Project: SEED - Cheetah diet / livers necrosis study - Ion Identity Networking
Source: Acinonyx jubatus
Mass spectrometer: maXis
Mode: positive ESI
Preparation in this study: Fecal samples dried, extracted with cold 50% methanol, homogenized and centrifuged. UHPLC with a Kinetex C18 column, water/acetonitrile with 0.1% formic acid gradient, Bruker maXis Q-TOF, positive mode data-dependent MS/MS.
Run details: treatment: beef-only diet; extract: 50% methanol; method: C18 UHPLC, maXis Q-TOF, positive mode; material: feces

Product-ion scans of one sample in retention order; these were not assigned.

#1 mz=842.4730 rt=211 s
189.090; 7 / 214.121; 8 / 228.137; 7 / 246.145; 13 / 271.142; 21 / 282.184; 7 / 285.159; 12 / 300.168; 8 / 328.162; 9 / 339.205; 8 / 356.231; 21 / 384.227; 10 / 396.224; 9 / 413.252; 24 / 414.256; 8 / 441.246; 18 / 459.256; 23 / 470.274; 14 / 480.256; 10 / 498.270; 12 / 569.340; 21 / 570.342; 7 / 579.329; 15 / 597.333; 21 / 600.333; 14 / 686.383; 11 / 824.460; 9 / 842.472; 100

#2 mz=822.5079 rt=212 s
155.082; 13 / 172.109; 9 / 173.094; 8 / 189.088; 8 / 199.144; 7 / 226.157; 15 / 254.151; 31 / 256.167; 10 / 311.172; 33 / 353.219; 9 / 355.236; 10 / 382.245; 24 / 410.242; 72 / 411.244; 20 / 452.287; 9 / 481.315; 21 / 482.321; 7 / 509.309; 100 / 510.315; 28 / 608.378; 55 / 609.379; 20 / 624.372; 70 / 625.375; 33 / 626.382; 7 / 707.445; 62 / 708.447; 30 / 709.452; 8 / 822.509; 29

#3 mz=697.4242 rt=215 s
86.096; 5 / 129.103; 5 / 155.083; 34 / 157.099; 9 / 172.111; 6 / 175.108; 10 / 226.157; 12 / 240.172; 6 / 254.151; 30 / 255.153; 5 / 268.168; 16 / 311.173; 14 / 325.188; 9 / 367.236; 5 / 382.245; 5 / 396.264; 5 / 410.240; 11 / 424.255; 11 / 428.252; 100 / 429.256; 28 / 442.267; 56 / 443.269; 16 / 495.330; 8 / 523.322; 18 / 524.325; 7 / 541.335; 14 / 580.345; 6 / 697.421; 19

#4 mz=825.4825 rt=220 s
155.083; 9 / 172.111; 8 / 173.095; 4 / 189.091; 3 / 228.138; 3 / 240.171; 6 / 242.150; 5 / 268.168; 12 / 325.188; 7 / 341.219; 3 / 354.216; 5 / 382.211; 10 / 396.225; 9 / 467.299; 7 / 481.313; 4 / 495.295; 13 / 496.300; 3 / 509.309; 12 / 510.310; 4 / 566.330; 6 / 584.340; 100 / 585.344; 34 / 586.347; 6 / 623.355; 6 / 697.420; 3 / 736.438; 12 / 737.425; 3 / 825.483; 23

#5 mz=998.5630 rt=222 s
173.093; 8 / 189.088; 13 / 271.144; 6 / 328.165; 4 / 356.234; 11 / 384.220; 6 / 402.233; 4 / 413.251; 9 / 441.248; 9 / 442.248; 4 / 480.257; 7 / 498.267; 8 / 555.293; 5 / 558.331; 6 / 569.343; 6 / 579.329; 7 / 597.338; 14 / 598.347; 5 / 615.348; 11 / 654.356; 4 / 668.374; 4 / 785.451; 4 / 806.454; 5 / 824.463; 12 / 825.466; 6 / 842.476; 7 / 980.552; 5 / 998.562; 100

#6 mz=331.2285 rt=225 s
67.053; 5 / 85.028; 8 / 93.070; 15 / 109.101; 47 / 120.081; 31 / 127.112; 16 / 136.077; 25 / 149.071; 62 / 150.092; 37 / 151.098; 17 / 157.103; 5 / 159.117; 6 / 166.034; 18 / 167.037; 6 / 168.103; 7 / 181.045; 21 / 182.065; 100 / 183.069; 12 / 227.122; 6 / 240.089; 6 / 253.198; 11 / 255.113; 32 / 280.093; 7 / 295.118; 19 / 296.125; 5 / 297.148; 11 / 298.149; 5 / 329.110; 5

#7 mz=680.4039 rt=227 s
72.081; 7 / 120.079; 4 / 129.103; 8 / 136.076; 8 / 155.082; 10 / 172.108; 5 / 173.093; 100 / 174.097; 5 / 226.156; 8 / 254.151; 16 / 272.160; 9 / 311.171; 24 / 312.177; 6 / 336.242; 6 / 382.247; 20 / 383.250; 5 / 410.242; 33 / 411.246; 9 / 424.260; 4 / 443.182; 4 / 461.193; 4 / 461.271; 4 / 481.308; 7 / 509.310; 21 / 510.313; 6 / 580.349; 9 / 608.382; 4 / 680.412; 6

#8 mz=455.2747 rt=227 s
70.064; 16 / 86.096; 18 / 119.090; 7 / 120.081; 13 / 129.101; 26 / 143.118; 46 / 155.083; 51 / 157.098; 9 / 160.042; 15 / 171.113; 28 / 172.112; 8 / 197.165; 7 / 211.147; 7 / 211.182; 11 / 214.120; 7 / 217.120; 100 / 218.125; 10 / 225.161; 11 / 226.160; 21 / 228.136; 40 / 229.138; 7 / 254.150; 21 / 268.168; 7 / 282.185; 8 / 299.211; 9 / 311.174; 27 / 327.206; 8 / 412.292; 7

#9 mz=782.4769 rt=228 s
86.097; 9 / 155.083; 12 / 173.093; 8 / 203.100; 8 / 204.089; 9 / 212.106; 11 / 269.128; 15 / 283.180; 16 / 311.174; 21 / 340.198; 24 / 354.215; 8 / 368.194; 29 / 439.231; 9 / 442.267; 40 / 443.275; 14 / 453.281; 12 / 481.283; 8 / 499.288; 46 / 500.285; 9 / 534.305; 11 / 612.377; 16 / 623.392; 12 / 634.375; 7 / 651.375; 21 / 652.387; 8 / 669.390; 8 / 764.459; 8 / 782.478; 100

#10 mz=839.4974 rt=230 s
173.094; 9 / 189.087; 11 / 209.133; 10 / 212.107; 11 / 283.177; 18 / 311.174; 27 / 340.199; 23 / 368.197; 46 / 370.250; 11 / 442.266; 76 / 443.268; 25 / 476.246; 9 / 478.261; 10 / 499.289; 72 / 500.293; 17 / 510.303; 12 / 520.283; 12 / 538.300; 11 / 609.334; 16 / 612.372; 11 / 669.391; 22 / 670.399; 9 / 690.398; 17 / 708.404; 25 / 709.415; 9 / 712.265; 25 / 821.495; 11 / 839.499; 100

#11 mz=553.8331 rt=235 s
72.079; 19 / 86.096; 36 / 129.103; 38 / 132.103; 23 / 143.118; 40 / 155.082; 65 / 157.099; 14 / 171.115; 21 / 172.110; 20 / 212.105; 35 / 229.131; 20 / 229.156; 14 / 240.173; 28 / 269.126; 23 / 283.179; 19 / 311.177; 15 / 325.190; 56 / 340.198; 37 / 368.192; 16 / 411.248; 14 / 429.261; 20 / 438.269; 22 / 495.294; 24 / 500.246; 15 / 516.211; 37 / 534.221; 87 / 535.225; 21 / 552.232; 100

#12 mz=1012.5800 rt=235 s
189.086; 19 / 213.127; 21 / 299.141; 19 / 329.180; 9 / 335.239; 15 / 336.244; 10 / 339.207; 9 / 356.231; 11 / 384.224; 23 / 413.251; 9 / 438.238; 15 / 460.256; 19 / 470.272; 9 / 478.264; 14 / 479.272; 12 / 500.243; 9 / 572.344; 11 / 583.357; 11 / 593.338; 10 / 611.357; 12 / 629.369; 14 / 668.381; 13 / 739.447; 8 / 750.438; 11 / 767.438; 15 / 801.414; 14 / 995.571; 9 / 1012.579; 100

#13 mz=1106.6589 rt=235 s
141.016; 7 / 163.063; 10 / 311.169; 6 / 325.187; 10 / 335.240; 7 / 368.195; 9 / 421.349; 28 / 422.348; 8 / 439.358; 27 / 440.362; 16 / 442.269; 21 / 460.252; 9 / 481.277; 7 / 495.288; 13 / 499.291; 42 / 500.288; 17 / 538.294; 6 / 597.382; 7 / 608.377; 16 / 612.370; 10 / 665.404; 14 / 669.390; 20 / 936.554; 81 / 937.556; 44 / 938.553; 17 / 975.559; 13 / 976.561; 13 / 1106.656; 100

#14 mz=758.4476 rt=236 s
127.087; 6 / 155.082; 43 / 157.098; 7 / 172.110; 5 / 173.093; 7 / 175.108; 6 / 226.157; 15 / 232.129; 9 / 254.152; 37 / 256.166; 6 / 311.174; 19 / 312.174; 5 / 329.184; 100 / 330.186; 20 / 382.247; 18 / 410.242; 34 / 411.247; 7 / 424.258; 5 / 428.254; 7 / 481.279; 6 / 481.317; 14 / 509.310; 37 / 510.312; 10 / 580.348; 14 / 581.348; 5 / 608.380; 9 / 679.413; 18 / 680.421; 8

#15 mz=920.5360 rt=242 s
126.022; 12 / 155.083; 19 / 173.093; 100 / 187.064; 23 / 205.074; 25 / 244.126; 14 / 299.142; 12 / 311.174; 33 / 333.224; 19 / 351.228; 11 / 410.243; 25 / 414.236; 20 / 421.348; 16 / 424.253; 12 / 439.361; 15 / 453.288; 11 / 460.253; 15 / 462.270; 28 / 476.248; 47 / 478.255; 16 / 481.282; 15 / 494.260; 19 / 509.308; 25 / 512.270; 13 / 580.350; 15 / 653.362; 16 / 679.408; 25 / 680.408; 18

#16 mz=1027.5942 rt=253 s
155.083; 7 / 226.156; 10 / 254.152; 27 / 311.173; 15 / 329.182; 100 / 330.186; 14 / 353.250; 5 / 382.244; 5 / 410.245; 9 / 428.250; 9 / 464.285; 10 / 478.267; 20 / 479.265; 9 / 481.309; 6 / 496.272; 13 / 497.277; 6 / 509.304; 16 / 518.258; 28 / 519.260; 8 / 637.355; 5 / 680.307; 14 / 681.322; 9 / 696.269; 39 / 697.278; 14 / 698.282; 6 / 708.401; 8 / 837.479; 13 / 838.481; 8

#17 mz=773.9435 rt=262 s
126.022; 4 / 227.145; 3 / 319.244; 6 / 337.255; 26 / 338.258; 7 / 462.269; 100 / 463.272; 32 / 464.270; 10 / 480.279; 27 / 481.282; 8 / 498.289; 13 / 499.292; 4 / 516.300; 4

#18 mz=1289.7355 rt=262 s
337.255; 9 / 462.269; 100 / 463.272; 29 / 464.271; 9 / 480.279; 73 / 481.282; 22 / 482.281; 7 / 498.290; 72 / 499.293; 21 / 500.290; 6 / 516.301; 35 / 517.303; 11 / 518.303; 4 / 1013.580; 5 / 1031.589; 59 / 1032.594; 35 / 1033.593; 17 / 1034.594; 6

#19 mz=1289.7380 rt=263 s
337.255; 9 / 462.269; 100 / 463.272; 29 / 464.271; 8 / 480.280; 73 / 481.283; 20 / 482.280; 6 / 498.290; 64 / 499.293; 19 / 500.292; 6 / 516.300; 30 / 517.303; 9 / 518.303; 3 / 1013.582; 5 / 1031.589; 44 / 1032.593; 26 / 1033.592; 13 / 1034.595; 5

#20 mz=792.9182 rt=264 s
126.022; 5 / 227.144; 5 / 319.243; 8 / 337.254; 30 / 338.258; 7 / 462.268; 100 / 463.271; 32 / 464.274; 9 / 480.279; 19 / 481.284; 7 / 498.289; 6 / 500.216; 35 / 501.221; 9 / 502.217; 3 / 518.228; 9 / 519.229; 5 / 520.272; 4 / 536.236; 5 / 538.282; 6 / 554.249; 12 / 555.249; 3

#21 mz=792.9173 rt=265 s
126.023; 6 / 208.065; 4 / 227.146; 5 / 227.181; 3 / 319.242; 7 / 337.254; 33 / 338.258; 11 / 462.269; 100 / 463.271; 34 / 464.272; 11 / 480.279; 21 / 481.280; 8 / 498.288; 10 / 500.215; 35 / 501.217; 12 / 502.217; 5 / 502.260; 4 / 518.226; 11 / 519.228; 4 / 520.270; 4 / 536.238; 4 / 538.281; 13 / 554.246; 15 / 555.255; 4 / 560.262; 3

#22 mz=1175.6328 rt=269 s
337.255; 3 / 462.269; 100 / 463.273; 27 / 464.271; 7 / 480.279; 54 / 481.282; 15 / 482.282; 6 / 498.289; 61 / 499.293; 21 / 500.293; 5 / 516.300; 7 / 660.341; 5 / 1013.576; 4

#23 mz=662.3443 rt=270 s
126.023; 9 / 208.065; 7 / 227.182; 3 / 319.244; 4 / 337.255; 19 / 338.258; 6 / 355.266; 4 / 462.269; 100 / 463.272; 30 / 464.270; 8 / 480.279; 19 / 481.282; 5

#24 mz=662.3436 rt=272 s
126.023; 6 / 208.066; 8 / 241.195; 4 / 319.243; 5 / 337.254; 19 / 338.257; 5 / 462.269; 100 / 463.271; 28 / 464.271; 8 / 480.281; 19 / 481.279; 5

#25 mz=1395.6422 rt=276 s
97.029; 4 / 109.029; 41 / 127.040; 11 / 139.041; 5 / 141.020; 8 / 145.051; 6 / 163.062; 15 / 169.051; 100 / 170.054; 9 / 177.040; 5 / 207.178; 4 / 211.059; 4 / 229.072; 38 / 283.082; 5 / 289.093; 53 / 290.096; 8 / 381.316; 4 / 403.127; 4 / 421.135; 9 / 421.348; 30 / 422.349; 9 / 439.359; 40 / 440.363; 13 / 441.367; 4 / 457.370; 34 / 458.373; 9 / 597.381; 7 / 615.388; 6

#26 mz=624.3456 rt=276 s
477.991; 4 / 540.007; 11 / 558.018; 3 / 622.029; 100

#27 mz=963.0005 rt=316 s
85.028; 35 / 129.055; 81 / 147.066; 64 / 203.180; 28 / 217.198; 18 / 423.360; 61 / 424.367; 24 / 441.373; 47 / 481.084; 24 / 491.238; 69 / 491.743; 28 / 500.248; 58 / 500.746; 21 / 507.134; 100 / 508.136; 22 / 523.097; 22 / 541.107; 19 / 645.295; 19 / 660.284; 34 / 660.782; 18 / 720.429; 18 / 720.934; 16 / 733.309; 25 / 733.810; 18 / 835.412; 29 / 853.428; 33 / 889.469; 24 / 889.961; 24

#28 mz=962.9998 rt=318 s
71.049; 8 / 85.028; 12 / 95.086; 6 / 129.055; 25 / 145.049; 7 / 147.066; 16 / 147.119; 7 / 163.151; 7 / 177.167; 9 / 219.176; 11 / 233.195; 8 / 423.365; 25 / 424.363; 7 / 441.372; 20 / 442.376; 9 / 481.090; 11 / 491.240; 17 / 500.248; 28 / 501.260; 7 / 507.133; 100 / 508.135; 24 / 523.094; 8 / 541.113; 8 / 645.297; 10 / 645.804; 9 / 835.416; 8 / 853.428; 16 / 889.978; 7

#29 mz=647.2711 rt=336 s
115.039; 6 / 190.088; 5 / 205.102; 4 / 207.111; 4 / 229.101; 3 / 255.113; 11 / 273.126; 5 / 285.123; 7 / 286.135; 7 / 299.141; 100 / 300.146; 24 / 301.120; 11 / 301.156; 4 / 303.133; 3 / 313.121; 3 / 326.126; 3 / 327.134; 9 / 329.151; 7 / 330.158; 3 / 331.129; 3 / 411.156; 3 / 441.167; 11 / 443.181; 13 / 444.189; 4 / 515.230; 3 / 629.257; 3 / 647.271; 39

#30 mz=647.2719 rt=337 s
187.087; 4 / 190.083; 4 / 205.096; 5 / 255.118; 5 / 267.105; 3 / 271.106; 4 / 283.150; 3 / 285.124; 5 / 286.133; 9 / 299.140; 100 / 300.145; 18 / 301.122; 6 / 303.138; 3 / 327.140; 6 / 328.140; 4 / 329.153; 4 / 331.131; 4 / 411.148; 3 / 441.171; 15 / 443.185; 16 / 444.186; 8 / 445.191; 3 / 515.228; 3 / 647.268; 35

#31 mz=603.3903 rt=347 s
141.019; 4 / 151.076; 7 / 165.092; 50 / 166.095; 5 / 341.125; 13 / 427.363; 11 / 428.356; 3 / 601.372; 100

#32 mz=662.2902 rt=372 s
115.040; 4 / 122.060; 14 / 128.054; 5 / 174.057; 15 / 189.070; 7 / 190.087; 7 / 191.090; 4 / 217.060; 4 / 255.111; 12 / 271.108; 4 / 271.151; 5 / 282.278; 7 / 283.114; 5 / 300.148; 7 / 313.158; 100 / 314.159; 17 / 315.137; 9 / 323.104; 4 / 329.149; 5 / 331.131; 7 / 341.151; 5 / 349.087; 15 / 427.191; 5 / 455.185; 15 / 456.186; 6 / 457.193; 16 / 487.369; 8 / 662.291; 20

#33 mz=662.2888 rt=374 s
174.059; 4 / 190.087; 7 / 191.085; 3 / 205.099; 6 / 255.115; 12 / 271.107; 6 / 281.132; 5 / 283.111; 6 / 285.164; 3 / 300.148; 9 / 301.155; 3 / 311.142; 3 / 313.156; 100 / 314.158; 19 / 315.134; 7 / 323.109; 4 / 329.152; 4 / 341.152; 12 / 349.088; 5 / 383.165; 8 / 402.299; 4 / 427.184; 7 / 455.184; 13 / 456.189; 4 / 457.195; 13 / 458.209; 4 / 529.240; 7 / 662.293; 17

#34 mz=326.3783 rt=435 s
186.224; 18 / 326.380; 100

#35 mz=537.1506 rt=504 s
73.046; 10 / 91.057; 7 / 207.034; 14 / 223.065; 49 / 224.065; 8 / 225.043; 38 / 226.043; 5 / 256.263; 8 / 266.999; 32 / 267.995; 5 / 268.998; 5 / 281.054; 23 / 282.055; 18 / 282.280; 6 / 285.012; 52 / 286.012; 14 / 287.008; 11 / 299.064; 44 / 300.066; 12 / 301.064; 7 / 355.071; 100 / 356.072; 37 / 357.070; 24 / 360.028; 6 / 371.107; 9 / 372.106; 6 / 373.082; 11 / 497.283; 7

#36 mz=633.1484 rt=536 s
149.048; 3 / 207.032; 2 / 223.067; 4 / 225.039; 2 / 225.062; 3 / 281.051; 2 / 283.264; 2 / 285.015; 5 / 287.004; 5 / 297.086; 2 / 299.061; 4 / 301.062; 3 / 355.067; 9 / 356.071; 12 / 357.071; 17 / 358.063; 2 / 359.031; 2 / 360.033; 2 / 361.024; 3 / 373.104; 3 / 433.097; 2 / 631.495; 3 / 633.150; 100

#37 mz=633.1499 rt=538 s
73.047; 2 / 223.066; 7 / 224.064; 4 / 225.055; 5 / 227.042; 2 / 267.000; 2 / 268.996; 3 / 281.052; 3 / 283.051; 2 / 285.011; 2 / 286.009; 4 / 287.008; 4 / 288.012; 2 / 299.065; 6 / 300.062; 2 / 301.060; 5 / 341.020; 2 / 355.070; 5 / 356.072; 7 / 357.069; 14 / 358.068; 5 / 359.066; 2 / 361.027; 2 / 371.102; 2 / 372.099; 2 / 373.102; 3 / 431.088; 3 / 633.150; 100

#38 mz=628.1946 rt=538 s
73.047; 9 / 149.045; 9 / 167.056; 4 / 207.034; 7 / 223.064; 52 / 224.066; 11 / 225.045; 23 / 267.001; 19 / 281.052; 19 / 285.012; 26 / 286.013; 7 / 287.008; 5 / 297.082; 5 / 299.063; 41 / 300.063; 8 / 301.060; 4 / 341.018; 13 / 342.020; 6 / 355.071; 100 / 356.071; 42 / 357.070; 17 / 359.029; 25 / 360.029; 6 / 361.027; 5 / 371.102; 20 / 372.102; 9 / 373.091; 5 / 429.090; 11

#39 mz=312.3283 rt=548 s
312.327; 100 / 312.364; 16

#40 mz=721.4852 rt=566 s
195.103; 6 / 211.101; 9 / 227.132; 8 / 284.820; 7 / 437.221; 9 / 438.225; 6 / 533.387; 10 / 534.389; 8 / 721.482; 100

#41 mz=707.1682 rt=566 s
223.063; 7 / 225.053; 3 / 281.053; 4 / 283.049; 1 / 286.013; 2 / 287.010; 2 / 297.086; 2 / 299.062; 3 / 300.064; 2 / 342.024; 2 / 343.013; 2 / 355.071; 5 / 356.071; 5 / 357.068; 10 / 358.071; 4 / 359.027; 2 / 361.027; 5 / 372.101; 3 / 373.106; 4 / 431.092; 4 / 432.081; 2 / 704.491; 1 / 704.621; 2 / 707.168; 100

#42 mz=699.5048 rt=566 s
167.053; 9 / 171.103; 13 / 223.064; 48 / 224.064; 9 / 225.047; 13 / 227.129; 12 / 267.000; 13 / 281.054; 19 / 282.050; 9 / 285.011; 27 / 297.081; 17 / 299.063; 48 / 300.062; 16 / 341.019; 17 / 355.071; 100 / 356.070; 29 / 357.067; 16 / 359.028; 35 / 360.028; 10 / 361.033; 8 / 371.102; 41 / 372.110; 8 / 397.221; 7 / 415.231; 8 / 429.088; 31 / 430.093; 8 / 445.119; 8 / 511.399; 10

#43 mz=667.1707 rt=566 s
73.046; 14 / 147.066; 12 / 149.046; 25 / 167.056; 25 / 207.035; 13 / 221.086; 14 / 222.091; 10 / 225.046; 20 / 239.097; 27 / 266.999; 12 / 281.052; 10 / 285.013; 19 / 299.064; 13 / 300.066; 9 / 311.297; 55 / 341.020; 51 / 342.018; 18 / 343.014; 10 / 355.067; 34 / 356.069; 12 / 357.074; 11 / 359.029; 100 / 360.031; 28 / 361.028; 19 / 400.992; 12 / 429.088; 27 / 430.085; 11 / 431.083; 11

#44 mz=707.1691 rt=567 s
149.046; 1 / 223.065; 5 / 225.043; 2 / 225.063; 4 / 281.054; 3 / 282.054; 1 / 283.051; 1 / 285.009; 2 / 287.012; 2 / 297.082; 2 / 299.062; 5 / 300.062; 2 / 301.061; 5 / 341.017; 2 / 342.023; 2 / 343.018; 3 / 355.070; 5 / 356.071; 6 / 357.071; 8 / 358.070; 3 / 359.027; 1 / 359.062; 1 / 360.029; 2 / 361.031; 4 / 371.104; 2 / 373.098; 2 / 431.088; 2 / 707.168; 100

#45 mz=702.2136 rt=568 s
73.047; 7 / 149.046; 11 / 167.056; 9 / 223.066; 48 / 224.065; 11 / 225.045; 12 / 267.001; 17 / 281.053; 19 / 285.012; 26 / 297.086; 12 / 299.063; 38 / 300.064; 10 / 301.061; 7 / 341.019; 23 / 342.018; 8 / 355.072; 100 / 356.071; 40 / 357.071; 23 / 359.031; 38 / 360.033; 11 / 361.022; 10 / 371.104; 31 / 372.102; 12 / 429.092; 27 / 430.091; 9 / 431.087; 9 / 445.121; 7 / 446.119; 7

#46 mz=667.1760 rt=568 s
73.046; 22 / 91.058; 10 / 147.066; 13 / 149.045; 22 / 167.059; 16 / 221.085; 26 / 225.044; 33 / 226.047; 8 / 239.095; 37 / 266.999; 12 / 268.003; 8 / 281.052; 10 / 285.013; 22 / 299.065; 19 / 311.295; 27 / 312.297; 11 / 341.019; 51 / 342.020; 20 / 343.016; 10 / 355.070; 33 / 356.068; 18 / 359.030; 100 / 360.030; 36 / 361.029; 22 / 400.986; 8 / 429.090; 32 / 430.088; 11 / 431.090; 9

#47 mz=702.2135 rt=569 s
73.046; 9 / 147.068; 9 / 149.046; 7 / 167.057; 7 / 207.031; 8 / 223.065; 31 / 224.066; 7 / 225.045; 19 / 267.003; 14 / 281.053; 27 / 282.052; 8 / 285.011; 35 / 286.010; 9 / 287.011; 9 / 297.085; 10 / 299.064; 42 / 300.064; 11 / 341.019; 28 / 355.071; 100 / 356.074; 35 / 357.071; 20 / 359.029; 41 / 360.031; 14 / 371.103; 26 / 372.104; 8 / 429.089; 15 / 430.092; 15 / 445.120; 7

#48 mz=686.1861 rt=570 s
73.046; 7 / 147.066; 9 / 149.047; 7 / 167.056; 19 / 207.035; 8 / 221.083; 7 / 223.066; 36 / 225.047; 18 / 239.098; 6 / 267.000; 16 / 281.050; 11 / 282.055; 10 / 285.010; 23 / 299.062; 23 / 300.072; 6 / 341.020; 32 / 343.021; 9 / 355.071; 100 / 356.073; 25 / 357.069; 10 / 359.031; 47 / 360.027; 19 / 361.030; 7 / 371.103; 21 / 372.097; 7 / 373.087; 6 / 429.089; 15 / 430.095; 8

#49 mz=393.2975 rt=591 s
134.096; 100 / 149.027; 36 / 323.261; 44 / 393.298; 40

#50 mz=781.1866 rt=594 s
147.068; 3 / 223.066; 7 / 225.050; 4 / 281.048; 3 / 282.054; 4 / 283.051; 3 / 285.013; 2 / 286.015; 4 / 287.007; 3 / 299.064; 8 / 300.065; 5 / 301.062; 5 / 341.021; 2 / 343.016; 3 / 355.074; 16 / 356.072; 14 / 357.071; 19 / 358.069; 4 / 359.031; 6 / 360.031; 3 / 361.027; 3 / 371.101; 7 / 372.104; 3 / 373.099; 3 / 429.092; 3 / 430.087; 3 / 431.086; 3 / 781.188; 100

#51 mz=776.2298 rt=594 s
149.046; 6 / 223.065; 36 / 224.065; 7 / 225.044; 12 / 267.001; 8 / 281.052; 16 / 282.054; 7 / 285.010; 28 / 286.013; 6 / 297.085; 14 / 299.062; 34 / 300.063; 10 / 341.017; 16 / 342.024; 5 / 355.071; 100 / 356.073; 33 / 357.068; 20 / 359.030; 34 / 360.028; 11 / 361.028; 8 / 371.101; 39 / 372.100; 10 / 373.100; 8 / 429.090; 30 / 430.087; 6 / 431.088; 7 / 445.122; 9 / 503.108; 6
